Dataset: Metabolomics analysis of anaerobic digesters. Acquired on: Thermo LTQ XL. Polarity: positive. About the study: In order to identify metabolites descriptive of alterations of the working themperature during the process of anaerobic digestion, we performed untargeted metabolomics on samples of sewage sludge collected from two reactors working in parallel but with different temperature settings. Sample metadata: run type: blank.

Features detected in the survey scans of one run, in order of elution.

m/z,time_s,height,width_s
81.044,714,1.7e4,5
114.091,714,1.5e4,17
207.159,714,7.7e3,29
213.934,714,6.8e3,27
273.167,714,5.7e3,5
415.325,714,5.5e3,8
234.917,714,5.3e3,26
326.067,714,1.3e4,6
325.073,714,1.2e4,5
114.893,714,8.0e3,7
56.049,714,6.8e3,65
297.991,715,6.1e3,11
262.981,715,5.0e3,6
136.940,716,1.9e5,17
294.929,716,8.6e3,42
139.914,716,7.6e3,66
146.094,716,7.3e3,26
163.968,717,5.1e3,6
95.024,718,6.8e3,36
247.166,718,6.0e3,17
60.044,719,2.0e5,9
114.892,719,1.6e4,9
109.076,719,6.2e3,11
568.332,719,5.0e3,8
398.002,720,1.0e4,13
164.115,720,9.8e3,12
96.921,721,1.7e4,19
60.057,721,8.1e3,9
326.067,721,7.1e3,20
394.353,721,6.4e3,18
194.622,721,5.6e3,17
79.029,723,6.3e3,26
480.280,723,4.9e3,27
101.071,724,1.7e5,30
81.988,724,3.3e4,33
114.893,724,1.2e4,8
286.106,724,1.0e4,21
507.328,724,8.8e3,47
80.993,724,8.4e3,22
82.052,724,7.6e3,11
526.430,724,7.4e3,27
243.287,724,7.2e3,28
288.117,724,7.1e3,11
321.131,724,6.9e3,20
67.029,724,6.3e3,15
66.149,725,7.1e3,12
164.107,725,1.6e4,15
286.120,725,8.5e3,18
384.025,725,5.2e3,12
655.380,725,5.0e3,9
503.376,725,5.0e3,10
79.991,726,6.3e3,6
286.122,726,5.6e3,9
177.142,726,5.4e3,16
114.091,728,7.9e3,10
144.982,728,6.3e3,8
60.044,731,2.2e5,20
117.113,731,1.3e5,46
82.052,732,6.2e3,10
170.146,732,4.9e3,15
98.975,733,5.9e3,15
288.117,733,5.9e3,20
172.152,734,7.8e3,5
267.171,734,6.0e3,35
163.968,736,7.3e3,23
199.180,736,7.1e3,19
459.307,737,5.5e3,21
503.376,737,6.5e3,6
202.969,737,6.0e3,12
65.019,737,4.9e3,16
399.999,737,4.8e3,19
325.069,737,4.8e3,10
391.224,738,4.8e3,5
114.091,739,1.0e4,16
155.087,740,1.7e4,53
321.131,740,8.2e3,20
222.004,740,5.7e3,5
443.333,740,4.9e3,14
326.066,741,8.2e3,42
394.352,741,5.7e3,10
114.892,742,1.3e4,19
60.057,742,1.2e4,21
75.100,742,5.1e3,5
370.295,743,8.4e3,82
165.109,744,2.4e4,10
243.287,744,6.3e3,6
153.090,745,6.0e4,42
96.921,745,1.5e4,33
287.117,746,5.7e4,47
124.095,746,8.8e3,6
286.106,746,6.9e3,9
124.086,747,8.2e3,63
98.919,747,7.2e3,29
526.430,747,6.4e3,37
155.154,748,7.6e3,41
64.015,749,2.7e5,6
83.060,749,1.5e4,7
114.893,749,8.9e3,16
524.306,749,7.4e3,29
507.328,749,7.0e3,22
